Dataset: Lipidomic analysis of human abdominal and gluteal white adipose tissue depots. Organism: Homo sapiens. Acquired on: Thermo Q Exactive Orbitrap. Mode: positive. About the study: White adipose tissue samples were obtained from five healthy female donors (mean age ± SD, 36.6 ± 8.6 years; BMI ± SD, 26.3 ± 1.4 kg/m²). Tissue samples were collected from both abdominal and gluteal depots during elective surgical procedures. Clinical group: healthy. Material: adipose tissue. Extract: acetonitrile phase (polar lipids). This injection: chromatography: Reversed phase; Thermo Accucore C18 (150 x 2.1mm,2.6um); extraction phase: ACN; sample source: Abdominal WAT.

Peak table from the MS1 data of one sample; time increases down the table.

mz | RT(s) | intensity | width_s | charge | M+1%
744.4451 | 389 | 3.2e5 | 37 | 1 | 47
711.4470 | 389 | 2.4e5 | 13 | - | -
694.4198 | 389 | 1.3e5 | 13 | - | -
726.4343 | 389 | 1.0e5 | 53 | - | -
750.4036 | 389 | 9.6e4 | 56 | - | -
427.6000 | 389 | 9.1e4 | 176 | - | -
494.8307 | 389 | 8.7e4 | 336 | - | -
772.4771 | 389 | 8.1e4 | 13 | - | -
804.5031 | 389 | 6.7e4 | 32 | - | -
293.1745 | 389 | 5.9e4 | 134 | - | -
356.3895 | 389 | 5.6e4 | 168 | - | -
273.1855 | 389 | 5.4e4 | 32 | - | -
580.4190 | 389 | 4.8e4 | 35 | - | -
696.4356 | 392 | 4.3e5 | 13 | 1 | 37
639.3657 | 392 | 4.2e5 | 11 | - | -
695.4277 | 392 | 3.1e5 | 11 | - | -
319.2271 | 392 | 1.4e5 | 11 | - | -
324.3269 | 392 | 1.2e5 | 66 | - | -
733.3794 | 392 | 9.4e4 | 11 | - | -
656.5110 | 392 | 7.4e4 | 21 | - | -
341.2695 | 392 | 4.6e4 | 24 | - | -
252.0507 | 392 | 4.5e4 | 16 | - | -
520.3566 | 394 | 4.9e5 | 8 | - | -
774.5662 | 394 | 4.1e5 | 29 | 1 | 47
596.5111 | 394 | 2.8e5 | 43 | 1 | 41
386.4002 | 394 | 1.2e5 | 43 | - | -
423.3294 | 394 | 9.2e4 | 29 | - | -
295.2126 | 394 | 4.7e4 | 54 | - | -
269.1755 | 394 | 4.6e4 | 27 | - | -
453.3440 | 394 | 4.6e4 | 27 | - | -
270.3162 | 397 | 6.0e4 | 40 | - | -
497.4253 | 397 | 5.1e4 | 32 | - | -
442.2905 | 397 | 5.0e4 | 32 | - | -
557.3470 | 397 | 4.9e4 | 16 | - | -
796.5501 | 400 | 1.2e5 | 19 | - | -
822.5658 | 400 | 4.8e4 | 11 | - | -
615.4890 | 400 | 4.5e4 | 24 | - | -
923.5778 | 402 | 4.1e5 | 8 | - | -
552.4848 | 402 | 3.0e5 | 43 | 1 | 41
818.5921 | 402 | 2.9e5 | 29 | 1 | 49
490.4027 | 402 | 2.7e5 | 38 | - | -
798.5664 | 402 | 1.9e5 | 46 | 1 | 49
495.8909 | 402 | 1.3e5 | 40 | 2 | 72
561.8664 | 402 | 7.2e4 | 256 | - | -
412.8541 | 402 | 5.6e4 | 213 | - | -
437.8762 | 405 | 1.5e5 | 258 | - | -
562.8189 | 405 | 6.9e4 | 197 | - | -
510.3289 | 408 | 1.9e5 | 35 | - | -
514.8776 | 408 | 6.8e4 | 131 | - | -
471.2885 | 410 | 1.4e5 | 43 | 1 | 39
573.8512 | 410 | 1.0e5 | 296 | - | -
368.2205 | 410 | 5.3e4 | 70 | - | -
480.8418 | 410 | 4.9e4 | 19 | - | -
478.3905 | 413 | 3.9e5 | 64 | 1 | 35
508.4587 | 413 | 3.4e5 | 43 | 1 | 31
478.8451 | 413 | 7.9e4 | 197 | - | -
378.9014 | 413 | 6.0e4 | 192 | - | -
546.8329 | 413 | 5.6e4 | 176 | - | -
815.5663 | 413 | 5.5e4 | 22 | - | -
628.4993 | 413 | 5.3e4 | 67 | - | -
517.9039 | 416 | 1.4e5 | 38 | 2 | 73
395.2890 | 416 | 7.1e4 | 19 | - | -
614.8197 | 416 | 4.5e4 | 62 | - | -
784.5870 | 419 | 7.0e4 | 64 | - | -
399.3482 | 419 | 6.5e4 | 59 | - | -
420.2982 | 419 | 5.3e4 | 35 | - | -
287.1494 | 419 | 5.2e4 | 70 | - | -
327.2537 | 421 | 4.7e5 | 46 | 1 | 20
502.4116 | 421 | 2.1e5 | 40 | 1 | 29
485.3617 | 421 | 7.4e4 | 24 | - | -
626.5376 | 421 | 5.5e4 | 72 | - | -
426.3951 | 421 | 5.1e4 | 16 | - | -
453.3990 | 421 | 4.9e4 | 35 | - | -
630.8061 | 421 | 4.8e4 | 86 | - | -
482.8574 | 421 | 4.4e4 | 19 | - | -
316.2853 | 421 | 4.3e4 | 19 | - | -
464.4323 | 424 | 2.8e5 | 43 | 1 | 27
326.3425 | 424 | 2.5e5 | 51 | 1 | 24
647.5136 | 424 | 1.9e5 | 13 | 1 | 39
358.8548 | 424 | 1.3e5 | 377 | - | -
756.5560 | 424 | 1.2e5 | 24 | - | -
410.8572 | 424 | 9.0e4 | 272 | - | -
354.8953 | 424 | 8.0e4 | 224 | - | -
341.2330 | 424 | 6.1e4 | 200 | - | -
683.3685 | 424 | 6.1e4 | 59 | - | -
443.8331 | 424 | 6.1e4 | 181 | - | -
294.2412 | 424 | 6.0e4 | 67 | - | -
511.8205 | 424 | 5.8e4 | 88 | - | -
411.1730 | 424 | 5.6e4 | 93 | - | -
824.5820 | 424 | 5.3e4 | 40 | - | -
623.4538 | 424 | 4.4e4 | 22 | - | -
300.8960 | 427 | 2.8e5 | 374 | - | -
371.1022 | 427 | 1.6e5 | 30 | - | -
971.7536 | 427 | 1.2e5 | 24 | 1 | 65
504.8609 | 427 | 1.2e5 | 275 | - | -
659.2888 | 427 | 9.6e4 | 43 | - | -
453.8623 | 427 | 8.8e4 | 290 | - | -
422.8827 | 427 | 8.8e4 | 315 | - | -
782.5722 | 427 | 8.3e4 | 37 | - | -
365.2784 | 427 | 6.9e4 | 56 | - | -
